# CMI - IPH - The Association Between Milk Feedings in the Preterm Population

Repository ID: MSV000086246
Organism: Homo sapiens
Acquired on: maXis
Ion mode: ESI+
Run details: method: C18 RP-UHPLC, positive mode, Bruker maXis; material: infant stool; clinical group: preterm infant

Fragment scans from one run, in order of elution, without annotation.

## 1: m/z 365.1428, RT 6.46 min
large at m/z 365.142.
small at m/z 98.989 105.036 127.113 133.106 139.010 147.119 155.146 163.080 189.048 243.100 363.252.

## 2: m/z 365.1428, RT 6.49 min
large at m/z 365.142.
small at m/z 85.069 98.986 105.035 106.038 127.114 155.147 157.019 160.993 161.999 163.079 164.081 175.032 179.004 193.086 197.016 215.027 215.063.

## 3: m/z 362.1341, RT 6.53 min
large at m/z 105.035 163.079.
small at m/z 95.090 106.039 157.019 164.082 179.004 197.016 215.024.

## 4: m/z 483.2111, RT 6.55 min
large at m/z 233.081 483.208.
small at m/z 105.035 123.043 137.095 149.060 163.080 165.095 169.092 193.086 197.015 234.083 255.128 273.114 308.301 339.297 340.297 481.270.

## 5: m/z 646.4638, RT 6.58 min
large at m/z 337.111 646.462.
small at m/z 97.069 123.043 123.082 137.061 195.102 213.190 217.107 227.202 255.123 261.135 307.119 307.160 329.160 365.143 643.423 644.397.

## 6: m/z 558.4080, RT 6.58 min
large at m/z 558.408.
small at m/z 123.045 173.082 175.029 181.085 197.079 209.081 213.189 217.108 227.206 253.113 261.133 281.139 324.299 337.111 345.207 556.345 556.843.

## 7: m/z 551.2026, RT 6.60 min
large at m/z 149.062.
small at m/z 105.036 150.066 193.090.

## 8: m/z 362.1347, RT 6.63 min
large at m/z 105.036 163.078 254.253 255.256.
small at m/z 106.039 150.115 160.994 164.082 179.004 197.016 215.027 256.259.

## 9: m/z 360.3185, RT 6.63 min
large at m/z 105.036 163.078 254.253 255.256.
small at m/z 106.039 150.116 160.994 164.081 179.005 197.016 215.027.

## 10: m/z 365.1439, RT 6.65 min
large at m/z 105.036 365.143.
small at m/z 77.041 106.039 160.994 161.997 163.078 164.081 165.085 179.005 180.009 197.016 198.021 215.027 216.029 243.063 243.104 341.078.

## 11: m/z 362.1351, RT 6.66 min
large at m/z 105.036 163.079 254.253.
small at m/z 106.039 160.994 164.082 179.005 197.016 215.027 243.103 255.256.

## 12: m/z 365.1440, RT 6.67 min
large at m/z 105.036 365.143.
small at m/z 77.041 95.051 105.002 106.039 160.995 163.079 164.082 179.005 180.010 197.017 198.020 215.027 216.030 243.104 244.108.
